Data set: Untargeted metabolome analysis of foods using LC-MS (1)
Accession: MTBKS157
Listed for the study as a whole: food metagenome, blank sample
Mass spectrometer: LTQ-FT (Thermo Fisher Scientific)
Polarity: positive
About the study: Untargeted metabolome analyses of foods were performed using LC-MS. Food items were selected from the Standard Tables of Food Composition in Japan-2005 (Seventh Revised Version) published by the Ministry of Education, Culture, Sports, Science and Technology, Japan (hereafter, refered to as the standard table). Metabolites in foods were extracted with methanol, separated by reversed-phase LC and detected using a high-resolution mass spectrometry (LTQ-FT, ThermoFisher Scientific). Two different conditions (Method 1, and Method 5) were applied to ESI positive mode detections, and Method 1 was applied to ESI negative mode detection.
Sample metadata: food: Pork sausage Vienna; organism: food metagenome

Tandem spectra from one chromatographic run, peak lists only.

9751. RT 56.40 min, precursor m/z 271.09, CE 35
179.9344 14
181.0957 2
193.0427 16
207.0316 100
213.1851 1
223.1528 3
224.0773 70
225.1171 27
240.9095 4
252.9688 10

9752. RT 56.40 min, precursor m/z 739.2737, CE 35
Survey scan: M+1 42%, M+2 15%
287.8073 2
387.1638 5
415.3904 10
418.2617 1
432.2401 50
433.2180 100
564.4387 1
611.3568 2
670.5521 3
689.9179 2
708.4037 1
722.2253 7

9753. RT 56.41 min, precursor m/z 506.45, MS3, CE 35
163.0450 5
288.3427 2
311.2324 2
332.3277 1
447.3159 100
447.9293 2

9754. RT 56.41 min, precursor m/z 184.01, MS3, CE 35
60.1151 12
86.1128 100
125.0009 35
166.0350 16

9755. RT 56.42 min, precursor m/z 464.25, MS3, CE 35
237.0792 2
269.2000 2
279.2702 1
297.1600 100
299.2961 2
391.2829 2
404.0199 1
420.4648 2
446.5259 2

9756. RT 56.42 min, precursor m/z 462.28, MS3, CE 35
239.2278 2
283.1093 7
295.2181 18
297.5014 2
309.1321 4
323.2550 3
331.3306 3
344.2879 38
350.5269 2
376.3539 3
389.3075 9
402.2488 14
403.2290 100
416.2935 4
418.2772 14
434.2147 2
444.1628 7
447.4206 5

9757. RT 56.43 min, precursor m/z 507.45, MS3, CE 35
163.8967 2
311.4249 2
312.3446 4
343.2252 2
420.2573 4
426.9608 1
447.4077 8
448.3792 100
470.7360 2
489.1100 1

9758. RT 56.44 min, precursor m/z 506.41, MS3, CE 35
162.8859 5
263.1725 3
306.1981 15
312.2462 4
353.4632 1
447.1967 100
448.3712 56

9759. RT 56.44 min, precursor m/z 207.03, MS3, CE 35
85.0735 1
118.9136 1
128.9484 8
145.9823 39
147.0371 4
153.0132 9
156.0121 2
158.1152 1
163.8744 13
165.1389 1
174.0691 25
175.3685 1
176.0857 20
179.0928 100
180.2455 2
190.9779 4
192.0586 31

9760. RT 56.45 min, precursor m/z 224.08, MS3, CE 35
120.1102 2
129.9737 4
131.8987 2
149.8073 3
159.9529 2
163.0261 2
164.0179 4
173.2771 4
174.1370 14
175.0130 8
179.2293 9
180.0212 15
181.9741 4
191.0583 35
192.0759 28
196.3457 3
206.0843 100
207.0666 12

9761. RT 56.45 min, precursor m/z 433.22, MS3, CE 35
198.9481 2
251.2683 3
265.1729 2
360.3412 2
373.1219 5
386.2982 1
387.2956 8
388.5596 2
400.0130 1
404.0439 1
404.7263 6
405.3759 24
415.2483 100
416.0114 3
418.2584 2

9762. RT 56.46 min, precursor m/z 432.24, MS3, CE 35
232.0082 1
297.1426 1
344.5718 3
359.1953 2
360.2976 2
373.5402 4
386.2621 9
387.6124 7
404.4416 21
414.3496 100
415.3722 11
417.4556 4
418.5475 2

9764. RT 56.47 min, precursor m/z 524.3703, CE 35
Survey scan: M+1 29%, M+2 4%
184.0707 15
219.1508 1
506.4694 100

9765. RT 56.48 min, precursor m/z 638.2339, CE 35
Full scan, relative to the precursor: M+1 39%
255.1238 1
297.2779 3
390.2849 1
462.3801 77
464.2981 100
490.0466 1
520.2839 3
557.9399 2
576.2703 2
578.3682 2
584.3807 8
590.3746 1
602.2986 7
603.1198 2
620.3217 52

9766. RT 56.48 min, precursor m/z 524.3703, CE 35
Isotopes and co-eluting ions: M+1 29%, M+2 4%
184.0760 22
185.1082 3
506.4827 100
507.5401 92
516.7591 1

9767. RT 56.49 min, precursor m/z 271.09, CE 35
103.1179 1
147.0822 2
175.9791 1
180.0952 14
181.0241 2
189.1383 1
193.0527 16
195.1640 1
196.9791 1
206.0359 3
207.0556 100
224.0341 83
225.0593 32
241.0786 2
253.1573 16

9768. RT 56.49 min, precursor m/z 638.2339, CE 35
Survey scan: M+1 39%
211.7639 2
404.3280 2
462.3707 28
463.2900 65
464.3383 36
465.4021 100
505.6127 4
521.4363 4
573.1636 6
577.2933 3
584.7079 6
594.5245 2
595.4996 2
602.4525 3
603.3143 8
613.8289 3
620.2193 7
621.4417 36

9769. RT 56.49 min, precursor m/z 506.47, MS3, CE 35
163.0052 2
181.1454 2
249.4375 3
311.4420 9
447.3278 100
447.9815 5
457.2487 1

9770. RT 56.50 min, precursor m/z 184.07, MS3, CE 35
60.0287 7
85.9922 100
124.8734 67

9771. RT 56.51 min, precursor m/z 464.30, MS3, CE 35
267.2850 3
269.2228 2
276.2304 2
297.1837 100
391.3097 4
404.2783 4
420.3313 2
446.3683 1

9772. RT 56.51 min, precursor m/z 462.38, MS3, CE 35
254.5429 2
266.9189 2
277.3712 4
283.1250 6
295.1870 17
301.9229 3
321.4016 3
330.2575 4
344.3335 31
388.5718 4
389.2724 8
401.3339 6
403.3323 100
418.3229 19
419.3347 4
444.0833 4
445.1864 5
447.5874 2

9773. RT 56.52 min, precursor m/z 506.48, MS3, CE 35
163.0305 2
165.9555 2
167.4559 3
185.1152 1
303.2656 1
311.5182 4
447.4004 100
448.4550 44

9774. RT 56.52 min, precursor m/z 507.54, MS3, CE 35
213.9271 1
312.3663 8
324.4036 3
373.0862 3
447.3539 5
448.3413 100
475.4913 1

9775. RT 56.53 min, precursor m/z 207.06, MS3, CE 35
78.9392 1
85.1279 3
128.8667 3
131.8427 1
146.0127 60
146.9052 6
153.0148 14
156.0618 2
158.1134 2
162.1210 2
164.0256 20
171.0030 2
174.0212 24
176.0104 40
179.0456 100
179.9580 10
191.1930 6
192.1216 42

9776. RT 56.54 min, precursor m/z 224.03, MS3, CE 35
91.0593 3
118.1693 2
134.9728 2
143.9106 2
146.0707 4
158.9845 7
160.1316 5
172.9302 6
180.0544 16
189.1876 4
190.2115 3
191.0435 12
192.0762 60
193.4869 11
206.1440 100
207.0838 38
207.9689 5
215.5355 3

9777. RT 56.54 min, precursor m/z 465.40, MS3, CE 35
179.1148 6
216.1661 3
269.0089 2
297.1885 60
298.1951 100
298.9983 2
300.4164 2
326.1845 3
387.3338 3
391.2685 2
392.3680 4
402.3391 5
419.4474 3
421.2711 6
447.1139 6

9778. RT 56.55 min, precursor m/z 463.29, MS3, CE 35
283.5362 4
295.9802 6
297.2331 66
333.1877 6
344.6028 4
345.2411 33
384.4395 4
390.2896 8
402.5147 22
403.7325 17
404.3587 100
417.4876 5
419.3127 14
421.4520 10
433.4489 5
445.3285 5
446.2202 19
448.2707 4

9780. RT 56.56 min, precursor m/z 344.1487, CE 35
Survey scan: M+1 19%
144.9774 7
177.0710 100
326.2261 4

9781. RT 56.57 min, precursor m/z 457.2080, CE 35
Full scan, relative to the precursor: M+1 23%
195.1886 5
274.0524 3
279.3009 5
305.7061 4
327.2298 3
344.0895 100
353.3670 15
371.1849 3
381.3393 6
387.0049 5
392.2455 6
400.3807 3
411.4171 7
425.3798 8
438.3658 6
439.1022 20
440.7673 12
447.8151 5

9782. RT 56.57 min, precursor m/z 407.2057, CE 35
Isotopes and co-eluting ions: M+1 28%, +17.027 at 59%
232.7589 3
251.0137 2
329.2203 4
332.2159 2
346.9687 1
348.1257 2
357.3474 2
361.2850 2
371.1466 9
372.1216 1
375.9500 1
389.2142 100
390.8001 6
